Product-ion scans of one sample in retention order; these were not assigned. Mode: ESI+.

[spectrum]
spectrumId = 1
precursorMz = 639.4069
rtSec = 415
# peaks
89.0628 5,
121.0685 3,
133.0899 7,
177.1174 4,
247.2133 6,
291.2405 3,
365.1462 2,
407.2171 3,
451.2451 2,
495.2732 3,
636.3940 9,
636.8966 6,
637.3978 4,
639.4026 100

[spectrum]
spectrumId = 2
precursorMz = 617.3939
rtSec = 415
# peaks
89.0628 4,
121.0689 3,
133.0896 8,
177.1176 3,
247.2130 5,
291.2405 2,
451.2434 3,
478.0050 4,
540.0225 10,
558.0338 3,
614.3790 11,
614.8812 7,
615.3809 4,
617.3884 100

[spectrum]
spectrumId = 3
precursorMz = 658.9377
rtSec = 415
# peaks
89.0630 46,
121.0683 40,
133.0899 100,
135.0842 14,
144.0802 26,
147.0833 14,
165.0951 17,
166.0948 18,
177.1178 40,
247.2137 58,
291.2408 46,
365.1449 14,
407.2187 23,
451.2441 30

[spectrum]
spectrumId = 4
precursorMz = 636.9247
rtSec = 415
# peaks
89.0628 60,
102.0711 19,
121.0684 43,
133.0904 100,
144.0813 26,
147.0845 20,
165.0958 24,
177.1174 45,
247.2134 62,
248.2168 19,
291.2397 43,
407.2173 27,
451.2440 29,
495.2711 17

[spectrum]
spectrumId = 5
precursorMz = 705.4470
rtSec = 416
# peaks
89.0626 5,
133.0904 8,
144.0815 3,
177.1171 5,
247.2140 4,
291.2419 5,
365.1464 17,
366.1508 3,
407.2189 3,
451.2431 3,
702.4338 7,
702.9353 4,
703.4345 3,
705.4439 100

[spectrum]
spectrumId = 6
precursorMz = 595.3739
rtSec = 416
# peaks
89.0622 5,
121.0682 3,
133.0892 7,
165.0941 2,
177.1164 3,
247.2124 5,
291.2379 3,
407.2167 2,
451.2442 3,
495.2709 2,
592.3632 12,
592.8661 8,
593.3653 4,
595.3723 100

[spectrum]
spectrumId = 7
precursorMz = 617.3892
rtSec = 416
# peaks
89.0628 4,
121.0676 4,
133.0896 7,
177.1175 4,
247.2126 6,
393.9833 4,
456.0017 5,
476.0065 5,
478.0045 9,
540.0202 22,
558.0315 7,
614.3781 10,
614.8792 7,
617.3857 100

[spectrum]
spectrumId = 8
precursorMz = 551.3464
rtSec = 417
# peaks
89.0619 6,
121.0682 8,
133.0897 7,
165.0974 3,
177.1170 3,
247.2118 6,
291.2405 3,
407.2149 4,
451.2432 3,
548.3353 13,
548.8401 7,
549.3392 6,
549.6634 2,
551.3447 100

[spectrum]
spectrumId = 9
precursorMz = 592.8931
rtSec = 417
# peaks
89.0621 67,
121.0676 50,
133.0896 100,
144.0800 23,
147.0844 26,
165.0948 27,
177.1165 54,
247.2125 58,
251.0869 13,
291.2389 32,
337.1152 15,
407.2157 20,
451.2463 23,
495.2677 14

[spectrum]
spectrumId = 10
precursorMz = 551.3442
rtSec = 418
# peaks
89.0620 7,
121.0680 8,
133.0891 7,
147.0840 3,
165.0928 2,
177.1148 3,
247.2106 6,
407.2135 4,
451.2409 6,
495.2683 4,
548.3363 15,
548.8364 9,
549.3318 7,
551.3436 100

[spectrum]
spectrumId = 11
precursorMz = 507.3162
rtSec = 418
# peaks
89.0621 9,
121.0677 9,
133.0889 10,
177.1163 4,
195.0930 3,
247.2121 6,
251.0848 3,
339.2986 3,
407.2151 4,
451.2431 4,
504.3076 18,
504.8062 16,
505.3062 15,
507.3164 100

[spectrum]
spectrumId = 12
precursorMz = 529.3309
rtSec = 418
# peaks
89.0625 5,
121.0680 9,
123.0434 3,
133.0901 8,
147.0827 3,
165.0932 5,
177.1177 5,
233.0788 4,
247.2124 7,
407.2130 4,
526.3208 16,
526.8239 14,
527.3295 4,
529.3290 100

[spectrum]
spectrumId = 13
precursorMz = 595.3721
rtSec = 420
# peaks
89.0623 7,
121.0677 4,
133.0907 5,
165.0931 2,
177.1167 4,
247.2096 5,
365.1441 2,
407.2137 3,
451.2456 2,
495.2661 3,
592.3618 11,
592.8635 6,
593.3689 4,
595.3762 100

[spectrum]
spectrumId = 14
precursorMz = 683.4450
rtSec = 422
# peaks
89.0622 1,
121.0669 1,
123.0443 1,
133.0905 2,
177.1164 1,
247.2114 1,
337.1112 1,
338.1154 1,
365.1447 3,
366.1484 2,
407.2133 1,
680.4144 1,
681.4380 1,
683.4489 100

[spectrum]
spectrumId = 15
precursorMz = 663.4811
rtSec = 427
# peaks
89.0635 1,
123.0431 2,
133.0897 1,
181.0891 1,
184.0774 2,
197.0834 1,
237.1098 1,
255.1214 1,
365.1459 5,
366.1505 1,
661.4081 3,
661.4648 16,
661.9077 2,
663.4804 100

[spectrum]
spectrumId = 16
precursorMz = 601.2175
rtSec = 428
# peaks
89.0609 1,
123.0438 2,
133.0874 2,
163.0793 1,
233.0838 30,
234.0867 4,
261.1172 1,
341.3107 3,
381.1042 29,
382.1061 8,
479.1792 12,
480.1817 5,
601.2184 100

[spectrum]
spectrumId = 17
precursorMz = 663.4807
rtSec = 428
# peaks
89.0620 1,
123.0434 1,
133.0890 1,
175.0315 1,
181.0898 1,
184.0776 1,
197.0842 1,
323.1528 1,
365.1429 2,
661.4628 10,
661.9088 1,
663.4809 100

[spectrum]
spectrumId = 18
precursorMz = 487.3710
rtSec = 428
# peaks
123.0455 1,
123.0827 1,
139.0094 1,
181.0861 1,
485.3001 1,
485.3560 21,
487.3719 100

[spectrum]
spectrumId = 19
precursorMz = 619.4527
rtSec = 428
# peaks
331.9601 4,
351.9679 4,
393.9799 9,
413.9842 5,
415.9793 5,
455.9984 8,
457.9936 2,
476.0048 9,
478.0000 17,
540.0194 42,
541.0231 4,
558.0286 14,
617.4366 11,
619.4536 100

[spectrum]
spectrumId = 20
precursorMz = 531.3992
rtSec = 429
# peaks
121.0668 1,
123.0434 1,
193.0881 1,
415.2847 1,
529.1927 1,
529.2725 1,
529.3828 16,
531.3987 100

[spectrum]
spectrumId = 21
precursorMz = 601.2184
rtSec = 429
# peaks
133.0890 2,
233.0834 32,
234.0865 4,
261.1171 2,
381.1037 29,
382.1058 7,
479.1779 16,
480.1815 6,
601.2176 100

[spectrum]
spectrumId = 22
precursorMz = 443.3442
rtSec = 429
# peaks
441.3284 17,
443.3440 100

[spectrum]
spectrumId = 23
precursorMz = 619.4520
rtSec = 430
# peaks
289.9479 2,
331.9606 3,
351.9674 2,
393.9790 7,
413.9875 3,
415.9820 4,
455.9990 6,
476.0058 6,
478.0004 10,
540.0183 32,
541.0191 2,
558.0303 8,
617.4391 5,
619.4532 100

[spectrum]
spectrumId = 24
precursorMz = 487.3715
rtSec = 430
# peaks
485.3556 17,
487.3720 100

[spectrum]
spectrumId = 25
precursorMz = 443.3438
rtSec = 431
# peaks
387.1613 1,
441.3276 11,
443.3440 100

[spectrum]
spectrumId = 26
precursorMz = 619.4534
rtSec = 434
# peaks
331.9610 1,
351.9682 1,
393.9798 2,
413.9839 1,
415.9819 2,
455.9972 2,
457.9918 1,
476.0042 3,
477.9997 4,
540.0181 11,
541.0190 1,
558.0289 4,
617.4370 1,
619.4532 100

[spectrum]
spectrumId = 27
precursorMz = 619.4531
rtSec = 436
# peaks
331.9623 1,
351.9669 1,
393.9793 3,
413.9862 2,
415.9823 2,
455.9980 2,
457.9913 1,
476.0044 2,
478.0005 3,
540.0178 10,
541.0193 1,
558.0287 3,
617.4365 1,
619.4528 100

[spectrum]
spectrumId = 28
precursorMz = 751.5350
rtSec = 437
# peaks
751.5344 100

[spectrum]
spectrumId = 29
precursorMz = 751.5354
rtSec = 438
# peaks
751.5343 100

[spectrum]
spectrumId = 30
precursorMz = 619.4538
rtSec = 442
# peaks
331.9604 1,
393.9800 1,
413.9865 1,
415.9816 1,
455.9962 1,
476.0071 1,
478.0002 2,
540.0182 4,
558.0290 1,
619.4534 100

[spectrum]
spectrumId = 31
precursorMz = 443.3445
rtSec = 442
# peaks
159.0211 1,
177.0328 1,
179.0716 3,
180.9926 1,
259.0396 4,
287.1080 1,
315.1043 4,
333.1151 2,
343.1710 1,
345.1880 1,
371.1674 1,
389.1779 5,
390.1829 1,
443.3441 100

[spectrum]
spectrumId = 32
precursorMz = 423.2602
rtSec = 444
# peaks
134.9870 20,
152.9979 41,
162.9826 38,
180.9933 100,
181.9969 4,
199.0042 11

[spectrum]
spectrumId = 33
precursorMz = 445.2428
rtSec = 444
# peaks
179.0715 6,
259.0395 6,
315.1038 7,
333.1147 4,
389.1786 8,
443.3441 100,
445.2420 18

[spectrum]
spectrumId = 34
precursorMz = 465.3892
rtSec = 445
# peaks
71.0868 13,
85.1028 22,
89.0620 100,
127.1508 5,
133.0889 74,
134.0917 14,
151.1007 5,
161.0694 10,
177.1172 30,
180.9924 7,
252.1712 40,
283.1804 12,
296.1923 5,
321.1261 8

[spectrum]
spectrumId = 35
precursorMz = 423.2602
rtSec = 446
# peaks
134.9867 18,
152.9977 40,
162.9822 39,
180.9932 100,
181.9965 5,
199.0043 11

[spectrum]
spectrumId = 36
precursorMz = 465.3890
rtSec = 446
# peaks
71.0873 13,
85.1033 14,
87.0453 7,
89.0620 100,
90.0648 5,
123.0831 6,
127.1507 7,
132.1051 8,
133.0886 83,
134.0914 8,
177.1156 23,
183.2130 7,
252.1697 15,
283.1804 11

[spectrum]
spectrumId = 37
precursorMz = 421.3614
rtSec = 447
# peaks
89.0620 5,
133.0879 4,
134.9869 17,
152.9972 37,
162.9817 40,
180.9928 100,
181.9957 4,
199.0034 13,
237.0547 5

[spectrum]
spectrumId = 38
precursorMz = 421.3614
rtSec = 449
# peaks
133.0869 4,
134.9862 17,
152.9974 39,
162.9820 30,
180.9929 100,
199.0042 11,
237.0571 5

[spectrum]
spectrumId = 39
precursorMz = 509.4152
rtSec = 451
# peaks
71.0891 6,
85.1029 24,
87.0456 8,
89.0618 93,
90.0653 9,
133.0880 100,
134.0939 8,
139.0766 5,
151.1008 6,
177.1149 29,
193.0883 7,
207.0580 6,
296.1960 9,
327.2082 7

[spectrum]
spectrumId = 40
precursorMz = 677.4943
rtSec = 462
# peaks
123.0438 2,
137.0612 2,
181.0864 2,
195.1031 2,
197.0820 1,
237.1094 2,
255.1249 2,
337.1099 6,
338.1082 1,
361.2745 1,
365.1433 8,
366.1460 4,
631.3930 2,
677.4941 100

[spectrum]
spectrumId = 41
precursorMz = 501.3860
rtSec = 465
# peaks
97.0663 1,
111.0469 1,
123.0428 2,
139.0097 1,
177.0984 1,
179.1077 1,
181.0861 1,
195.0986 2,
223.0993 1,
370.1950 1,
498.3720 1,
499.2878 1,
499.3833 13,
501.3855 100

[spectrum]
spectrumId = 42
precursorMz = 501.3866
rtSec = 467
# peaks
123.0461 1,
123.0842 1,
139.0095 1,
179.1117 1,
181.0871 2,
197.0810 2,
209.1162 1,
223.0968 1,
237.1134 1,
295.1577 1,
309.1747 1,
339.2339 1,
499.3841 13,
501.3859 100

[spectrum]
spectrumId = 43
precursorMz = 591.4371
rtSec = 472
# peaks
411.3701 100,
412.3743 37,
413.3732 5,
429.3817 4,
589.4406 30

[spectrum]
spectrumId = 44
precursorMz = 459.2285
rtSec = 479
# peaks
121.0647 12,
121.1021 9,
123.0452 10,
123.0840 8,
133.1039 7,
137.0603 16,
161.1359 8,
183.0657 6,
197.0826 8,
255.1232 9,
329.1613 7,
403.3340 9,
421.3528 17,
457.3568 100

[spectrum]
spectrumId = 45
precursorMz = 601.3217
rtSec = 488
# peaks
179.0700 16,
259.0377 22,
315.1017 47,
316.1047 8,
443.1893 5,
471.1818 11,
499.2509 17,
500.2562 5,
501.2634 5,
527.2462 19,
528.2491 6,
545.2583 18,
546.2619 5,
601.3204 100

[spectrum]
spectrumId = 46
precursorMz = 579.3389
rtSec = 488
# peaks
152.9969 8,
162.9822 8,
180.9920 53,
199.0030 6,
216.9929 15,
219.0092 10,
235.0034 36,
237.0559 10,
244.9883 25,
262.9988 100,
264.0022 10,
319.0643 12,
393.1348 5,
449.1998 5

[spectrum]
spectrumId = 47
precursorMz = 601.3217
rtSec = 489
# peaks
179.0708 17,
259.0381 22,
315.1017 49,
316.1048 8,
443.1884 5,
471.1830 11,
499.2506 16,
500.2563 5,
501.2661 6,
527.2466 19,
528.2510 5,
545.2585 17,
546.2626 5,
601.3207 100

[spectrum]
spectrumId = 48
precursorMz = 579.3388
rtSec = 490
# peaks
152.9972 9,
162.9816 12,
180.9922 59,
199.0024 7,
216.9938 13,
219.0094 11,
235.0033 41,
237.0554 9,
244.9884 24,
262.9990 100,
264.0022 11,
319.0627 15,
375.1275 5,
449.2009 6

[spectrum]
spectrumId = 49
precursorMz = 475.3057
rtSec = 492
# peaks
123.0827 6,
147.1174 7,
181.0859 11,
211.0960 9,
223.1001 9,
251.0505 100,
252.0529 22,
307.1138 94,
308.1160 11,
363.1758 60,
364.1803 21,
365.1888 7,
419.2397 7,
473.3289 7

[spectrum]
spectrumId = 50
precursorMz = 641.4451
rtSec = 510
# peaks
123.0432 13,
123.0817 4,
137.0590 8,
153.0558 4,
181.0851 4,
197.0793 4,
209.0806 7,
223.0957 7,
253.1102 4,
279.1305 4,
311.1543 4,
323.1558 5,
337.1152 5,
641.4408 100

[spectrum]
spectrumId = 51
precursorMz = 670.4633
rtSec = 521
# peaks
117.0914 3,
123.0426 5,
137.0585 4,
179.0721 3,
181.0842 3,
197.0810 3,
209.0823 4,
237.1140 3,
329.1620 3,
337.1081 3,
365.1444 5,
447.2994 3,
667.5197 4,
670.4633 100

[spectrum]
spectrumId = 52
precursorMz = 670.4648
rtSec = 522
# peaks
123.0434 5,
137.0579 5,
181.0872 4,
193.0879 3,
197.0803 3,
209.0807 3,
237.1108 4,
253.1080 4,
255.1237 4,
267.1250 3,
311.1494 3,
365.1505 3,
667.4540 4,
670.4633 100

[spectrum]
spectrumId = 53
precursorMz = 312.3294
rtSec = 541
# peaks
60.0464 13,
69.0713 5,
105.0340 12,
109.1020 10,
116.1086 9,
123.0435 8,
123.0819 15,
144.1420 5,
149.0597 18,
181.0826 15,
310.3116 36,
312.3290 100

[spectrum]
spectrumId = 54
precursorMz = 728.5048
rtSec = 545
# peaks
123.0427 4,
137.0572 4,
181.0848 3,
184.0748 7,
195.0980 2,
197.0812 2,
209.0775 3,
237.1110 2,
351.1794 2,
389.2524 3,
447.2973 3,
505.3392 4,
725.4978 2,
728.5040 100

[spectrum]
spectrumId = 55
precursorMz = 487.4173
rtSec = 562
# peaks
121.1024 7,
123.0420 33,
137.0592 8,
179.1061 8,
181.0852 9,
183.0637 10,
197.0775 10,
209.0799 15,
209.1151 8,
237.1102 7,
255.1216 14,
485.3557 7,
485.3983 11,
487.4163 100

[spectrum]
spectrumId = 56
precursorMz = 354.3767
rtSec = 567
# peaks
60.0472 3,
85.1026 4,
102.0943 3,
121.1019 3,
123.0433 3,
135.1187 2,
158.1538 3,
179.0705 2,
181.0860 2,
209.0780 3,
223.0965 3,
284.2976 33,
285.3021 7,
354.3763 100

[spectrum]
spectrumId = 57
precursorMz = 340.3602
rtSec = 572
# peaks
60.0483 4,
72.0822 4,
183.0636 5,
209.0797 6,
284.2964 4,
338.3447 100,
340.3578 16

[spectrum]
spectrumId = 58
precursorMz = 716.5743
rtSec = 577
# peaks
123.0423 6,
252.2704 18,
264.2708 100,
265.2737 19,
272.2614 4,
282.2830 11,
506.4959 7,
518.4979 22,
519.5022 11,
520.5141 5,
536.5075 12,
537.5103 5,
698.5625 4

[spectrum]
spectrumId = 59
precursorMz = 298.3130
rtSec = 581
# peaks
60.0458 8,
71.0849 6,
85.0308 6,
85.1020 12,
95.0869 7,
109.0643 9,
109.1010 7,
111.0440 9,
119.0861 8,
123.0785 7,
125.0574 6,
138.1012 6,
149.1323 6,
298.3129 100

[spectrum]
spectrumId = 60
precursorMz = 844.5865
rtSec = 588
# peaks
117.0920 2,
123.0426 3,
157.1037 2,
175.1341 2,
186.1254 4,
389.2537 4,
447.2965 3,
505.3394 3,
563.3795 3,
621.4235 4,
679.4637 2,
737.5126 3,
795.5494 2,
844.5887 100

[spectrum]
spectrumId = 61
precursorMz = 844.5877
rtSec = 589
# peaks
117.0922 3,
123.0408 2,
157.1038 2,
175.1335 3,
186.1245 3,
389.2539 3,
447.2959 4,
505.3388 4,
563.3815 3,
621.4237 3,
679.4650 2,
737.5059 2,
795.5486 2,
844.5870 100

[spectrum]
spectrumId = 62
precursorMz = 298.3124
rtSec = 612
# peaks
60.0474 10,
71.0859 5,
81.0705 6,
83.0862 3,
102.0903 4,
107.0851 4,
111.0437 5,
119.0861 7,
123.0813 11,
137.0981 4,
163.1124 3,
256.2632 4,
296.2930 5,
298.3132 100

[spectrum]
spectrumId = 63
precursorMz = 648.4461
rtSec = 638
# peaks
123.0426 8,
181.0846 4,
195.0979 4,
197.0800 4,
255.1225 5,
329.1615 6,
389.2546 6,
409.2732 5,
438.2932 6,
447.2942 6,
496.3325 4,
505.3405 4,
563.3790 6,
648.4456 100

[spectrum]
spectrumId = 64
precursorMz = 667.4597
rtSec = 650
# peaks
123.0420 6,
137.0575 3,
181.0838 3,
195.0999 3,
197.0801 3,
389.2523 4,
409.2654 3,
438.2909 5,
447.2968 6,
467.3111 4,
505.3393 5,
563.3814 3,
621.4261 5,
667.4581 100

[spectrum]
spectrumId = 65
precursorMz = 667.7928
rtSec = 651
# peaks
117.0909 4,
123.0427 6,
137.0576 4,
181.0847 3,
380.2491 4,
389.2524 5,
409.2683 4,
438.2871 4,
447.2954 5,
496.3329 3,
505.3423 4,
563.3781 3,
621.4240 4,
667.7925 100

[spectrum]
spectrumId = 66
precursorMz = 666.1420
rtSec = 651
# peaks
123.0428 86,
137.0591 48,
181.0855 65,
209.0783 58,
329.1631 54,
389.2519 64,
409.2680 100,
409.7723 48,
438.2911 58,
447.2961 83,
467.3102 56,
496.3326 59,
563.3787 68,
621.4224 69

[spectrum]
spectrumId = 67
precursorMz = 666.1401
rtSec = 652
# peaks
123.0420 82,
137.0578 54,
181.0837 52,
197.0798 46,
389.2561 79,
409.2668 100,
438.2910 93,
447.2957 90,
467.3105 73,
496.3316 65,
505.3385 96,
525.3565 68,
563.3799 68,
621.4257 57

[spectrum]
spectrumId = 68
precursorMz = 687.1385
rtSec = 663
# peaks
123.0425 6,
181.0847 5,
197.0791 4,
255.1217 4,
329.1613 4,
389.2542 6,
409.2662 6,
438.2932 4,
447.2961 6,
467.3135 4,
621.4230 4,
679.4640 5,
685.4412 25,
687.1393 100

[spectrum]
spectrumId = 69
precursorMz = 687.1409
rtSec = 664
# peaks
123.0419 4,
197.0805 3,
255.1224 3,
380.2468 4,
389.2520 3,
409.2730 3,
438.2875 4,
447.2941 5,
467.3100 3,
496.3358 5,
505.3406 3,
679.4683 3,
685.4406 40,
687.1398 100

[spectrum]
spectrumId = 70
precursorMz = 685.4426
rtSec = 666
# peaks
117.0922 3,
123.0423 5,
195.0991 3,
255.1212 3,
380.2523 2,
389.2525 4,
409.2687 3,
438.2900 4,
447.2949 4,
467.3132 4,
496.3329 3,
505.3393 4,
679.4645 3,
685.4412 100

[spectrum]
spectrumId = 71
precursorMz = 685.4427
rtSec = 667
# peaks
123.0422 3,
137.0591 2,
209.0788 2,
255.1206 3,
389.2544 3,
409.2691 3,
438.2921 3,
447.2969 4,
467.3158 2,
505.3404 3,
563.3767 2,
621.4247 3,
679.4661 3,
685.4418 100

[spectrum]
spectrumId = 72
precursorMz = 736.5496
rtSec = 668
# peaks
74.0976 100,
123.0415 35,
137.0586 14,
179.0696 12,
181.0855 15,
197.0822 17,
209.0817 13,
237.1117 12,
251.1248 10,
255.1248 12,
267.1250 11,
329.1606 20,
337.1620 10,
381.1884 10

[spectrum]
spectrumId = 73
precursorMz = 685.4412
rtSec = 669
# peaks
123.0422 4,
137.0578 2,
380.2496 2,
389.2549 3,
409.2735 3,
438.2917 4,
447.2966 3,
467.3111 5,
496.3338 3,
505.3387 3,
525.3547 2,
621.4236 3,
679.4669 3,
685.4413 100

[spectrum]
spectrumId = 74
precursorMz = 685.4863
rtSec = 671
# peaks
123.0424 100,
181.0844 49,
186.1255 54,
197.0787 61,
389.2535 83,
409.2685 68,
438.2910 65,
447.2964 71,
467.3109 69,
496.3323 52,
505.3394 57,
563.3805 51,
621.4205 55,
679.4689 75

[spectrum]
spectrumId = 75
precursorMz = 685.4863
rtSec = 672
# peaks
123.0421 100,
181.0851 58,
197.0791 60,
209.0812 58,
255.1228 54,
389.2534 83,
409.2684 67,
438.2909 88,
447.2992 74,
467.3111 73,
496.3333 58,
505.3395 58,
621.4212 55,
679.4636 67

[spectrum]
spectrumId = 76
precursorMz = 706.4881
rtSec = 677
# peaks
123.0420 5,
137.0585 5,
181.0836 4,
195.0997 3,
197.0802 4,
209.0816 3,
237.1104 3,
409.2698 3,
447.3001 3,
467.3157 4,
496.3333 3,
505.3384 3,
679.4642 3,
706.4878 100

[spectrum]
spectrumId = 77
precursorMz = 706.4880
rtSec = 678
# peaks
123.0426 4,
137.0586 3,
181.0848 3,
195.0992 3,
255.1209 3,
329.1574 3,
409.2667 3,
438.2860 3,
447.2922 3,
467.3118 4,
505.3348 3,
621.4203 3,
679.4590 3,
706.4872 100

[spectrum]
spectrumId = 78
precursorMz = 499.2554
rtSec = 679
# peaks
123.0424 100,
137.0573 35,
179.0691 24,
181.0843 51,
183.0627 26,
193.0857 23,
209.0806 27,
223.0947 34,
237.1090 32,
251.1249 25,
255.1212 29,
295.1528 39,
309.1687 27,
497.2767 24

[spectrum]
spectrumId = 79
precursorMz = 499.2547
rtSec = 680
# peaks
121.0622 22,
123.0427 100,
137.0585 41,
179.1061 26,
181.0843 54,
193.0830 31,
195.0996 41,
197.0796 24,
209.0791 30,
223.0963 26,
235.1313 25,
237.1112 49,
255.1232 51,
295.1532 24

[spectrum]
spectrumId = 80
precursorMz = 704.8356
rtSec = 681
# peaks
123.0419 100,
181.0835 60,
195.1008 59,
197.0802 51,
255.1244 81,
380.2512 62,
389.2560 66,
409.2703 72,
438.2905 71,
447.2949 64,
467.3113 73,
496.3352 60,
505.3369 54,
563.3814 62

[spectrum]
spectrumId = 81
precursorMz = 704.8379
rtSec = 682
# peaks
123.0421 76,
181.0846 62,
197.0779 63,
255.1227 65,
380.2495 66,
389.2574 57,
409.2676 61,
438.2904 99,
447.2935 76,
467.3123 100,
505.3355 70,
563.3810 64,
621.4221 63,
679.4625 59

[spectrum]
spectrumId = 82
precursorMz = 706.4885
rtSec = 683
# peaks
123.0425 2,
255.1207 3,
380.2488 2,
389.2529 3,
409.2708 3,
438.2932 3,
447.2959 3,
467.3117 3,
496.3326 3,
505.3363 3,
563.3848 2,
621.4252 2,
679.4645 3,
706.4878 100

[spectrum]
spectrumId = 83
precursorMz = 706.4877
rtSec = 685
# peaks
123.0426 3,
175.1336 2,
380.2461 3,
389.2533 3,
409.2684 3,
438.2899 3,
447.2948 4,
467.3129 3,
496.3311 3,
505.3349 3,
563.3820 3,
621.4247 3,
679.4675 2,
706.4876 100

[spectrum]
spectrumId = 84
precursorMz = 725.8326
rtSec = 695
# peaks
123.0425 4,
137.0581 3,
181.0842 3,
195.0994 5,
237.1110 3,
251.1263 3,
255.1211 4,
329.1567 3,
438.2879 6,
447.2949 4,
467.3080 4,
496.3338 5,
525.3511 4,
725.8331 100

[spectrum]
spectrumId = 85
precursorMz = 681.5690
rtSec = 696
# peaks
123.0430 9,
137.0582 8,
179.0678 3,
181.0849 4,
193.0842 4,
195.0990 4,
197.0794 5,
209.0797 4,
237.1115 4,
253.1057 3,
255.1198 4,
325.1635 3,
365.1412 3,
681.5678 100

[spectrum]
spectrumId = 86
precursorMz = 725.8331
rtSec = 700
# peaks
123.0425 4,
181.0838 2,
255.1216 2,
380.2486 2,
389.2544 2,
409.2680 3,
438.2899 3,
447.2954 3,
467.3120 3,
467.8131 2,
496.3307 3,
505.3374 2,
679.4648 2,
725.8331 100

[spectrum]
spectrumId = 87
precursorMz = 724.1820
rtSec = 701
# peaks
123.0426 98,
137.0578 77,
195.1005 71,
209.0784 53,
409.2681 100,
438.2914 99,
447.2950 79,
467.3101 80,
496.3313 75,
496.8305 56,
505.3382 59,
525.3519 73,
621.4175 54,
679.4677 71

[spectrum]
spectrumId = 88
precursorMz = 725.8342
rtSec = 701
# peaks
123.0416 2,
237.1116 2,
389.2561 3,
409.2690 2,
438.2892 3,
438.7915 2,
447.2948 3,
467.3121 3,
496.3334 4,
525.3569 2,
563.3800 2,
621.4203 2,
679.4651 2,
725.8339 100

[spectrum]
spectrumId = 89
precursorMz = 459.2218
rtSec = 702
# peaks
74.0975 18,
123.0419 100,
137.0586 39,
138.0635 19,
163.0732 17,
165.0508 25,
181.0828 45,
183.0640 35,
197.0788 25,
209.0791 16,
253.1414 16,
255.1219 54,
269.1358 33,
329.1578 20

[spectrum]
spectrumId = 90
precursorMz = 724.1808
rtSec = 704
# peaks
123.0420 77,
175.1334 59,
186.1238 63,
197.0817 57,
380.2482 61,
409.2675 100,
438.2894 82,
438.7920 61,
447.2949 96,
467.3110 82,
496.3319 85,
505.3338 77,
621.4207 62,
679.4625 73

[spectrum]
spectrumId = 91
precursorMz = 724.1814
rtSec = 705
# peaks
123.0421 100,
137.0578 70,
181.0836 56,
195.0988 51,
255.1216 73,
389.2519 78,
438.2898 76,
447.2924 65,
467.3093 67,
496.3307 76,
505.3340 59,
525.3530 66,
554.3751 55,
621.4199 58

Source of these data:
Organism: Homo sapiens
Mass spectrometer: maXis
Sample: material: infant stool; clinical group: preterm infant; method: C18 RP-UHPLC, positive mode, Bruker maXis
Title: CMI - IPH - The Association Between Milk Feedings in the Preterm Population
